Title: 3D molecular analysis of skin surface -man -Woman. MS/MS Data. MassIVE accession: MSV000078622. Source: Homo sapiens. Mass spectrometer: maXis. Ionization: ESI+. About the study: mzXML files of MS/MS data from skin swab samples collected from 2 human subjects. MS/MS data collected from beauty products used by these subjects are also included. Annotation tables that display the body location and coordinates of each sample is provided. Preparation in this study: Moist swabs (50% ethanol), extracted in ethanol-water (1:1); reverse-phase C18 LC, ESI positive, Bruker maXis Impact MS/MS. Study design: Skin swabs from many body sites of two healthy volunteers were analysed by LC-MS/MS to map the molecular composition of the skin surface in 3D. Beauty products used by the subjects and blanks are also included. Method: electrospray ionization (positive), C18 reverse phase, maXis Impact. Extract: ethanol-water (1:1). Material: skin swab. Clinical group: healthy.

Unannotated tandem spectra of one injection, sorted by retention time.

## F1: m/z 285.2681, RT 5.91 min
129.093: 90 | 135.004: 39 | 154.139: 76 | 188.840: 98 | 215.048: 100 | 226.946: 98 | 229.164: 61 | 243.042: 90 | 247.236: 85 | 266.173: 22

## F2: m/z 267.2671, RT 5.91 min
98.985: 100 | 129.990: 52 | 155.050: 51 | 177.006: 33 | 196.070: 28 | 207.140: 11 | 249.180: 45 | 265.090: 45 | 265.135: 37 | 265.161: 34

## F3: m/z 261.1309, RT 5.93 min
199.873: 69 | 220.785: 9 | 244.108: 91 | 259.080: 100 | 259.113: 65

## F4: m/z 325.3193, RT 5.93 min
125.135: 19 | 141.102: 100 | 149.132: 58 | 195.182: 76 | 206.925: 64 | 211.106: 46 | 215.051: 37 | 264.756: 26 | 264.970: 69 | 267.265: 21 | 276.946: 61 | 281.306: 60 | 282.297: 42 | 285.279: 46 | 303.125: 61 | 307.070: 56 | 310.294: 26 | 323.156: 62

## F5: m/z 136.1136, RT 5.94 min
82.964: 23 | 99.955: 27 | 107.072: 37 | 114.015: 34 | 115.964: 30 | 116.069: 22 | 120.078: 21 | 121.085: 29 | 121.101: 34 | 134.081: 100 | 134.122: 37 | 136.113: 87

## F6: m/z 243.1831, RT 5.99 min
107.969: 30 | 114.094: 27 | 128.951: 29 | 151.000: 26 | 158.965: 28 | 161.985: 23 | 165.822: 8 | 199.125: 28 | 200.120: 24 | 202.954: 36 | 203.959: 25 | 206.030: 37 | 213.007: 25 | 223.190: 36 | 225.195: 38 | 241.138: 36 | 241.169: 51 | 243.187: 100

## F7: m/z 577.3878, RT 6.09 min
125.097: 41 | 227.192: 35 | 234.146: 38 | 263.905: 27 | 275.854: 28 | 287.966: 28 | 299.173: 28 | 303.173: 32 | 324.951: 35 | 351.921: 25 | 375.981: 24 | 379.330: 25 | 421.271: 27 | 494.992: 26 | 517.342: 28 | 537.155: 26 | 560.338: 40 | 572.520: 29 | 574.369: 28 | 575.223: 25 | 575.337: 28 | 577.391: 100

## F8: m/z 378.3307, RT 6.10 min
112.919: 29 | 264.850: 25 | 278.933: 24 | 287.973: 31 | 295.194: 43 | 321.156: 22 | 353.102: 5 | 358.270: 50 | 359.254: 43 | 378.332: 100

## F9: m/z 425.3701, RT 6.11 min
121.101: 10 | 210.926: 12 | 217.941: 14 | 265.258: 7 | 267.070: 13 | 298.932: 16 | 309.211: 8 | 321.288: 9 | 321.884: 8 | 322.314: 100 | 322.967: 11 | 323.314: 18 | 324.320: 13 | 339.064: 9 | 341.203: 10 | 355.150: 12 | 359.918: 6 | 365.124: 10 | 365.134: 8 | 383.883: 9 | 385.190: 13 | 425.375: 53

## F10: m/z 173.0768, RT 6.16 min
130.003: 14 | 143.882: 13 | 155.975: 15 | 173.079: 100

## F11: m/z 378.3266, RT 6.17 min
195.124: 22 | 264.941: 34 | 300.715: 14 | 376.259: 18 | 378.328: 100

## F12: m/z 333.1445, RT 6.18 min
91.073: 21 | 97.873: 56 | 98.995: 19 | 124.910: 56 | 186.813: 100 | 256.069: 91 | 278.993: 95 | 286.937: 63 | 290.213: 63 | 292.924: 72 | 294.244: 86 | 295.197: 67 | 299.194: 53 | 315.260: 81 | 331.115: 65 | 331.209: 79

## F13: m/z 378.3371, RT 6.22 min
104.129: 28 | 120.987: 10 | 156.961: 32 | 198.993: 36 | 238.726: 4 | 242.844: 33 | 285.160: 27 | 297.241: 62 | 297.939: 20 | 298.252: 28 | 301.930: 13 | 313.199: 32 | 322.223: 22 | 332.942: 21 | 340.946: 44 | 344.117: 9 | 376.174: 40 | 378.334: 100

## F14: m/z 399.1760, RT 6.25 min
93.071: 10 | 96.899: 4 | 132.079: 7 | 135.002: 5 | 205.865: 6 | 243.148: 4 | 247.070: 9 | 266.319: 4 | 281.799: 7 | 283.259: 21 | 283.294: 9 | 284.720: 7 | 314.998: 6 | 319.212: 5 | 330.941: 6 | 351.201: 7 | 378.211: 9 | 380.086: 4 | 397.163: 12 | 397.215: 6 | 397.338: 7 | 399.177: 100

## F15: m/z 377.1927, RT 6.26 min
97.028: 19 | 147.830: 7 | 215.892: 14 | 231.011: 14 | 232.132: 16 | 250.744: 14 | 291.081: 14 | 297.149: 9 | 297.241: 100 | 297.307: 20 | 298.245: 20 | 298.675: 4 | 326.755: 21 | 364.725: 15 | 375.111: 22 | 375.248: 12

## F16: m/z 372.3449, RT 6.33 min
169.015: 7 | 229.091: 10 | 233.921: 7 | 240.008: 8 | 241.951: 7 | 247.255: 7 | 255.197: 6 | 260.926: 8 | 265.252: 6 | 271.187: 8 | 283.234: 6 | 283.269: 33 | 285.267: 6 | 298.963: 6 | 306.934: 8 | 312.302: 7 | 320.187: 8 | 321.984: 7 | 346.377: 7 | 359.043: 9 | 370.318: 6 | 372.346: 100

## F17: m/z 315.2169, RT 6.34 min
96.923: 93 | 154.923: 91 | 156.996: 100 | 215.100: 62 | 230.117: 54 | 310.048: 75

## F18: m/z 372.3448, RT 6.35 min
113.127: 5 | 123.115: 7 | 133.089: 8 | 160.839: 6 | 177.221: 5 | 205.069: 10 | 227.147: 7 | 235.810: 1 | 260.933: 7 | 279.825: 5 | 283.268: 26 | 284.267: 8 | 305.009: 10 | 310.307: 8 | 310.981: 11 | 354.333: 10 | 355.270: 9 | 358.911: 3 | 361.680: 4 | 369.350: 10 | 369.958: 2 | 372.349: 100

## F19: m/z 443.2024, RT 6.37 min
151.955: 12 | 153.872: 9 | 209.124: 9 | 221.081: 10 | 241.955: 8 | 259.043: 14 | 259.193: 10 | 296.899: 13 | 304.894: 9 | 319.219: 9 | 321.934: 12 | 334.058: 12 | 339.236: 12 | 341.005: 11 | 352.777: 11 | 371.929: 14 | 405.808: 10 | 407.176: 9 | 414.198: 9 | 440.287: 9 | 441.189: 10 | 443.204: 100

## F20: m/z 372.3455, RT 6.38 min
76.075: 3 | 131.070: 13 | 184.014: 8 | 203.110: 17 | 279.988: 13 | 283.264: 12 | 284.001: 8 | 284.283: 13 | 310.311: 12 | 311.230: 11 | 314.038: 4 | 329.242: 4 | 341.185: 18 | 370.717: 6 | 372.346: 100

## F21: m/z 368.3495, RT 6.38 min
103.916: 22 | 175.063: 22 | 204.047: 34 | 228.805: 18 | 248.308: 3 | 272.871: 25 | 325.138: 10 | 326.999: 24 | 365.170: 29 | 366.148: 56 | 368.353: 100

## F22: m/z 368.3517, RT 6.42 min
105.069: 15 | 144.099: 16 | 160.900: 11 | 173.985: 13 | 219.012: 13 | 224.208: 8 | 227.132: 19 | 252.164: 11 | 283.080: 18 | 287.210: 11 | 291.870: 13 | 301.218: 18 | 308.991: 12 | 311.100: 6 | 323.024: 10 | 327.196: 26 | 329.198: 11 | 339.093: 12 | 346.203: 14 | 349.194: 9 | 351.753: 9 | 368.349: 100

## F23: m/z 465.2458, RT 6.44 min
124.084: 11 | 179.163: 16 | 200.952: 14 | 202.903: 11 | 218.953: 17 | 310.978: 18 | 346.210: 15 | 380.230: 18 | 384.207: 11 | 385.292: 100 | 386.291: 31 | 387.287: 18 | 388.055: 5 | 392.975: 12 | 401.399: 6 | 407.173: 12 | 422.146: 13 | 425.190: 25 | 438.952: 17 | 440.158: 16 | 463.293: 13 | 465.248: 16

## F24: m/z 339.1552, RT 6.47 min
137.866: 18 | 142.940: 15 | 181.118: 14 | 245.222: 12 | 251.166: 13 | 254.930: 15 | 268.989: 20 | 272.884: 14 | 301.143: 35 | 307.188: 17 | 336.062: 15 | 337.102: 19 | 339.160: 100

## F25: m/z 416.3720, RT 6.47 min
203.181: 17 | 230.996: 10 | 231.072: 11 | 242.735: 8 | 297.279: 44 | 298.282: 11 | 299.897: 8 | 306.975: 9 | 332.939: 10 | 333.117: 14 | 334.164: 9 | 345.037: 14 | 351.160: 14 | 351.190: 15 | 352.900: 10 | 353.158: 12 | 356.968: 13 | 361.252: 13 | 393.183: 11 | 397.246: 12 | 399.156: 17 | 416.374: 100

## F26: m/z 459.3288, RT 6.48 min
130.065: 55 | 133.082: 30 | 260.952: 42 | 333.222: 59 | 343.007: 43 | 352.156: 52 | 363.313: 79 | 366.967: 33 | 372.166: 34 | 374.177: 36 | 376.166: 42 | 378.164: 45 | 393.211: 34 | 417.103: 23 | 427.186: 25 | 438.210: 54 | 457.276: 32 | 457.318: 41 | 459.324: 100

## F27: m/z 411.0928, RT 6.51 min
81.878: 17 | 135.004: 18 | 226.778: 16 | 231.947: 18 | 258.982: 15 | 263.246: 14 | 277.917: 17 | 279.156: 17 | 306.822: 18 | 320.960: 14 | 329.910: 18 | 349.164: 13 | 354.281: 20 | 356.720: 23 | 370.265: 17 | 370.954: 13 | 372.159: 17 | 382.258: 18 | 396.798: 14 | 409.171: 17 | 409.255: 26 | 411.091: 100

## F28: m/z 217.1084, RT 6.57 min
132.993: 10 | 140.125: 8 | 141.149: 12 | 143.121: 8 | 161.009: 11 | 174.842: 12 | 174.992: 11 | 215.124: 14 | 217.105: 100

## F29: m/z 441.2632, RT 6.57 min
216.062: 21 | 247.208: 21 | 284.270: 18 | 324.890: 32 | 330.225: 22 | 330.981: 25 | 340.325: 17 | 359.133: 26 | 363.150: 22 | 371.173: 23 | 402.220: 12 | 408.257: 23 | 410.383: 26 | 439.164: 24 | 439.252: 25 | 439.306: 24 | 441.262: 100

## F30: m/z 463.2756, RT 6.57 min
129.990: 29 | 139.074: 47 | 144.984: 68 | 168.105: 82 | 175.029: 52 | 253.138: 73 | 256.968: 71 | 266.085: 43 | 273.022: 33 | 297.232: 37 | 325.235: 40 | 333.742: 61 | 385.312: 80 | 390.949: 37 | 400.988: 47 | 402.843: 46 | 403.950: 38 | 443.307: 29 | 452.281: 54 | 460.807: 38 | 461.350: 54 | 463.274: 100

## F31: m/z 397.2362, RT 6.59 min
123.122: 41 | 178.888: 6 | 218.041: 78 | 231.084: 42 | 262.946: 36 | 265.258: 56 | 269.110: 54 | 271.148: 100 | 296.306: 63 | 299.074: 40 | 307.977: 31 | 309.264: 51 | 309.300: 81 | 310.283: 41 | 310.308: 42 | 341.215: 38 | 348.948: 42 | 394.226: 42 | 394.309: 54 | 395.293: 53

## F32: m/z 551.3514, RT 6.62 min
102.062: 27 | 135.002: 22 | 178.115: 28 | 234.076: 26 | 250.936: 30 | 278.880: 21 | 298.166: 28 | 299.928: 25 | 331.934: 23 | 355.012: 31 | 395.127: 22 | 407.968: 19 | 424.123: 22 | 425.235: 20 | 433.959: 22 | 439.085: 24 | 465.250: 20 | 509.487: 27 | 509.788: 23 | 527.011: 21 | 541.315: 20 | 551.358: 100

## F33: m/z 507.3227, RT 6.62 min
96.925: 19 | 115.070: 15 | 135.007: 15 | 140.965: 18 | 155.072: 19 | 264.960: 16 | 267.174: 14 | 321.895: 14 | 329.993: 22 | 349.041: 17 | 354.000: 18 | 381.224: 16 | 391.922: 12 | 418.038: 18 | 421.235: 21 | 429.963: 15 | 449.784: 17 | 450.801: 12 | 467.801: 22 | 505.318: 12 | 505.427: 15 | 507.328: 100

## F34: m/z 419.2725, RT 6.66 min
133.982: 11 | 135.004: 17 | 176.919: 11 | 218.817: 11 | 241.063: 16 | 275.900: 14 | 284.273: 17 | 291.227: 13 | 311.887: 21 | 337.910: 19 | 339.713: 12 | 344.066: 20 | 359.028: 11 | 377.244: 12 | 380.245: 13 | 381.263: 18 | 381.749: 13 | 416.374: 17 | 417.054: 11 | 417.241: 15 | 417.369: 11 | 419.272: 100

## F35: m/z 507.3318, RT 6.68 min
93.071: 20 | 108.883: 16 | 143.877: 16 | 229.875: 14 | 249.881: 17 | 291.088: 25 | 309.278: 13 | 327.212: 16 | 330.807: 21 | 358.979: 13 | 371.937: 4 | 395.116: 25 | 415.223: 16 | 420.994: 17 | 424.410: 10 | 439.515: 16 | 443.781: 14 | 444.058: 19 | 449.779: 18 | 505.418: 21 | 505.712: 11 | 507.332: 100

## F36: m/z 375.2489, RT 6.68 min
142.988: 34 | 169.188: 19 | 198.951: 33 | 203.110: 12 | 226.949: 23 | 306.969: 26 | 308.991: 25 | 312.312: 26 | 317.391: 14 | 331.224: 19 | 372.343: 29 | 372.397: 27 | 373.106: 19 | 373.281: 38 | 373.354: 19 | 375.250: 100

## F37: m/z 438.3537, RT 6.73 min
130.990: 27 | 144.960: 34 | 186.071: 18 | 211.954: 45 | 225.799: 7 | 228.176: 23 | 230.830: 15 | 264.924: 39 | 276.174: 34 | 301.215: 26 | 363.794: 23 | 371.153: 27 | 377.909: 34 | 390.127: 27 | 393.175: 24 | 402.253: 30 | 403.258: 5 | 438.351: 100

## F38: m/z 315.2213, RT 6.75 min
109.995: 26 | 178.035: 45 | 229.079: 5 | 250.218: 20 | 254.044: 9 | 255.948: 41 | 285.079: 30 | 313.214: 54 | 315.222: 100

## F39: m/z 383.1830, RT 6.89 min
135.002: 17 | 145.168: 30 | 152.943: 23 | 227.065: 22 | 259.212: 14 | 282.049: 23 | 290.083: 14 | 291.709: 19 | 296.148: 21 | 315.000: 21 | 315.029: 20 | 322.906: 22 | 325.209: 17 | 334.305: 17 | 356.723: 15 | 359.231: 14 | 363.058: 19 | 365.371: 20 | 381.220: 19 | 381.298: 56 | 381.340: 21 | 383.182: 100

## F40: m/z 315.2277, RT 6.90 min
135.002: 17 | 136.005: 19 | 231.238: 15 | 262.020: 19 | 295.193: 17 | 313.100: 21 | 313.198: 19 | 313.228: 19 | 315.224: 100

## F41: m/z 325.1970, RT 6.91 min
77.040: 10 | 81.880: 9 | 113.975: 12 | 127.079: 9 | 132.984: 9 | 159.135: 10 | 166.923: 13 | 167.139: 8 | 170.989: 11 | 218.944: 8 | 233.921: 13 | 255.150: 14 | 264.860: 10 | 267.258: 9 | 284.216: 11 | 285.284: 28 | 286.269: 11 | 303.286: 13 | 309.117: 13 | 318.370: 11 | 323.124: 9 | 325.198: 100

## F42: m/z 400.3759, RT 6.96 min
93.070: 15 | 136.895: 15 | 161.876: 8 | 188.033: 16 | 202.809: 12 | 202.937: 9 | 280.894: 7 | 296.309: 8 | 297.269: 10 | 311.134: 8 | 311.292: 26 | 312.294: 23 | 313.291: 12 | 332.964: 15 | 339.262: 25 | 344.896: 8 | 345.847: 15 | 355.143: 8 | 355.236: 10 | 397.425: 10 | 398.250: 14 | 400.377: 100

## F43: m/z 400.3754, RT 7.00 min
95.053: 19 | 146.148: 16 | 207.002: 21 | 238.795: 17 | 255.961: 13 | 265.955: 17 | 277.814: 15 | 281.244: 18 | 311.292: 38 | 312.298: 17 | 319.254: 6 | 322.227: 24 | 332.104: 16 | 339.265: 32 | 361.134: 21 | 364.212: 27 | 398.290: 18 | 398.364: 19 | 398.488: 13 | 400.378: 100

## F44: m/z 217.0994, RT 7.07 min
85.884: 55 | 92.984: 92 | 94.031: 41 | 131.072: 90 | 132.070: 53 | 144.039: 61 | 159.087: 12 | 175.118: 100 | 207.022: 96

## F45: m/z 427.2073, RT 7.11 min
104.133: 18 | 185.025: 4 | 208.951: 23 | 214.931: 24 | 216.117: 4 | 230.893: 30 | 311.279: 19 | 370.050: 22 | 380.991: 27 | 381.127: 32 | 381.224: 22 | 385.178: 25 | 385.705: 18 | 386.131: 8 | 425.283: 26 | 425.316: 31 | 425.351: 25 | 427.212: 100

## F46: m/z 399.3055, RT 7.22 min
91.960: 8 | 122.099: 8 | 235.906: 4 | 237.146: 8 | 259.071: 3 | 263.746: 2 | 264.066: 2 | 281.728: 1 | 287.955: 7 | 288.290: 7 | 289.162: 6 | 305.130: 4 | 308.980: 7 | 311.289: 5 | 318.153: 5 | 328.830: 7 | 344.904: 7 | 381.355: 7 | 385.002: 7 | 394.846: 3 | 396.136: 4 | 399.307: 100

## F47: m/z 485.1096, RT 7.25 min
148.092: 17 | 185.103: 11 | 203.067: 10 | 208.026: 11 | 270.980: 8 | 371.004: 3 | 407.200: 9 | 414.927: 5 | 415.417: 2 | 424.824: 9 | 426.750: 11 | 449.770: 7 | 465.367: 13 | 469.105: 18 | 469.804: 22 | 482.259: 23 | 482.834: 12 | 483.171: 10 | 483.280: 16 | 483.525: 15 | 485.111: 100

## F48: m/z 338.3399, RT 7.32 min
128.100: 27 | 191.180: 30 | 199.184: 25 | 227.276: 33 | 234.238: 33 | 250.101: 40 | 258.953: 24 | 269.900: 31 | 299.187: 31 | 303.297: 28 | 305.276: 21 | 321.312: 70 | 322.041: 13 | 335.310: 18 | 338.342: 100

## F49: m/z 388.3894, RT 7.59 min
92.058: 14 | 150.031: 4 | 168.178: 23 | 211.103: 16 | 236.960: 16 | 252.259: 22 | 272.125: 13 | 277.320: 5 | 296.320: 17 | 297.325: 16 | 327.255: 19 | 358.651: 23 | 368.389: 19 | 369.381: 19 | 386.156: 11 | 386.277: 12 | 386.355: 14 | 386.395: 21 | 388.394: 100

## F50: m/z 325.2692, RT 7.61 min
122.097: 74 | 143.031: 100 | 189.858: 86 | 206.045: 90 | 221.072: 86 | 243.884: 46 | 263.127: 70 | 266.001: 10 | 285.271: 60 | 292.730: 90 | 311.293: 90

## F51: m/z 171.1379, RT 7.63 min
106.857: 31 | 118.888: 31 | 125.135: 28 | 128.059: 32 | 128.944: 37 | 171.138: 100

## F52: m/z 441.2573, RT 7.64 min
132.991: 54 | 239.229: 40 | 289.230: 26 | 307.118: 32 | 332.986: 44 | 358.006: 5 | 359.827: 29 | 376.098: 5 | 376.255: 21 | 381.294: 20 | 382.306: 52 | 386.800: 13 | 438.247: 24 | 438.351: 28 | 438.864: 29 | 439.156: 30 | 439.226: 28 | 441.260: 100

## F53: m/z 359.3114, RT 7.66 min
125.130: 31 | 158.960: 36 | 160.963: 21 | 171.140: 25 | 215.056: 52 | 224.932: 11 | 226.964: 33 | 249.255: 36 | 260.290: 35 | 266.309: 10 | 267.270: 64 | 268.278: 20 | 269.858: 15 | 271.898: 26 | 273.002: 22 | 285.282: 33 | 297.225: 36 | 341.307: 100 | 342.318: 41 | 343.306: 27 | 345.033: 11 | 357.272: 25

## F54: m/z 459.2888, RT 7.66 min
113.023: 27 | 121.024: 20 | 207.031: 36 | 243.943: 28 | 256.904: 28 | 256.997: 25 | 268.216: 33 | 280.217: 24 | 283.262: 20 | 326.222: 21 | 367.280: 16 | 373.227: 9 | 393.203: 18 | 396.037: 20 | 406.759: 7 | 440.220: 21 | 442.369: 23 | 456.349: 22 | 457.238: 17 | 457.285: 24 | 457.348: 45 | 459.294: 100

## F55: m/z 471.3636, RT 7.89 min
137.135: 4 | 156.035: 5 | 240.088: 4 | 242.862: 7 | 265.952: 6 | 289.301: 3 | 294.814: 5 | 319.325: 4 | 343.840: 7 | 346.076: 5 | 350.057: 8 | 353.202: 6 | 379.031: 5 | 389.133: 3 | 422.341: 7 | 462.367: 7 | 468.558: 4 | 468.799: 5 | 469.273: 5 | 469.334: 4 | 469.387: 12 | 471.363: 100

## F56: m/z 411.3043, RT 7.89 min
146.007: 24 | 207.963: 31 | 226.954: 24 | 240.897: 19 | 273.107: 30 | 285.859: 21 | 294.210: 29 | 296.148: 20 | 326.236: 32 | 341.052: 33 | 353.281: 13 | 362.009: 37 | 391.346: 26 | 392.268: 19 | 407.714: 24 | 409.090: 29 | 409.178: 26 | 409.283: 21 | 411.310: 100

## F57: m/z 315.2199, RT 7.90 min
146.156: 7 | 161.982: 38 | 191.245: 73 | 227.077: 66 | 252.901: 72 | 254.152: 53 | 258.946: 44 | 260.062: 8 | 279.232: 44 | 280.870: 62 | 289.359: 38 | 299.059: 58 | 302.978: 86 | 311.778: 63 | 312.161: 32 | 313.055: 45 | 313.167: 41 | 313.202: 100

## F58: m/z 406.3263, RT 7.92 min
136.865: 4 | 210.242: 2 | 230.279: 19 | 250.177: 6 | 270.980: 17 | 283.116: 12 | 301.218: 16 | 328.819: 14 | 334.305: 6 | 336.007: 3 | 342.800: 7 | 349.375: 11 | 360.320: 9 | 367.196: 12 | 367.279: 10 | 391.342: 12 | 403.318: 6 | 404.230: 18 | 406.324: 100

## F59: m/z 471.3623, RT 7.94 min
129.987: 16 | 182.215: 12 | 219.100: 2 | 224.903: 11 | 270.975: 13 | 334.833: 21 | 355.259: 3 | 367.436: 13 | 375.849: 9 | 418.709: 7 | 429.175: 7 | 429.294: 15 | 468.063: 9 | 468.800: 11 | 469.379: 13 | 469.714: 5 | 471.363: 100

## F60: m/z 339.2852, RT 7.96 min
133.942: 2 | 135.004: 11 | 171.031: 10 | 219.946: 8 | 230.893: 13 | 234.043: 6 | 253.924: 9 | 310.746: 12 | 321.206: 9 | 321.320: 10 | 335.033: 6 | 337.117: 12 | 339.284: 100

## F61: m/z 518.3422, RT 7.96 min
135.004: 57 | 153.046: 48 | 248.220: 48 | 252.069: 35 | 255.006: 33 | 298.227: 40 | 311.300: 41 | 313.280: 41 | 381.298: 43 | 384.007: 33 | 413.274: 57 | 450.822: 54 | 450.984: 48 | 485.781: 33 | 499.296: 39 | 501.322: 51 | 514.291: 35 | 515.356: 79 | 515.361: 75 | 516.344: 100 | 516.410: 34 | 518.342: 57

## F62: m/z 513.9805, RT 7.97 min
147.035: 32 | 236.910: 23 | 243.936: 18 | 260.171: 21 | 265.170: 25 | 282.193: 20 | 309.004: 21 | 311.297: 17 | 332.046: 20 | 361.801: 29 | 370.927: 18 | 381.321: 22 | 447.898: 22 | 476.753: 18 | 478.749: 26 | 484.935: 20 | 495.373: 20 | 510.241: 28 | 510.831: 19 | 511.328: 21 | 512.325: 17 | 513.985: 100

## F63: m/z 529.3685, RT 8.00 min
88.934: 23 | 103.065: 16 | 130.037: 23 | 155.064: 18 | 174.026: 17 | 200.954: 24 | 209.072: 15 | 283.003: 28 | 311.297: 16 | 337.266: 17 | 353.891: 16 | 379.322: 16 | 406.285: 15 | 419.231: 17 | 455.346: 16 | 493.390: 18 | 496.295: 24 | 507.261: 15 | 525.836: 24 | 527.343: 17 | 527.403: 32 | 529.372: 100
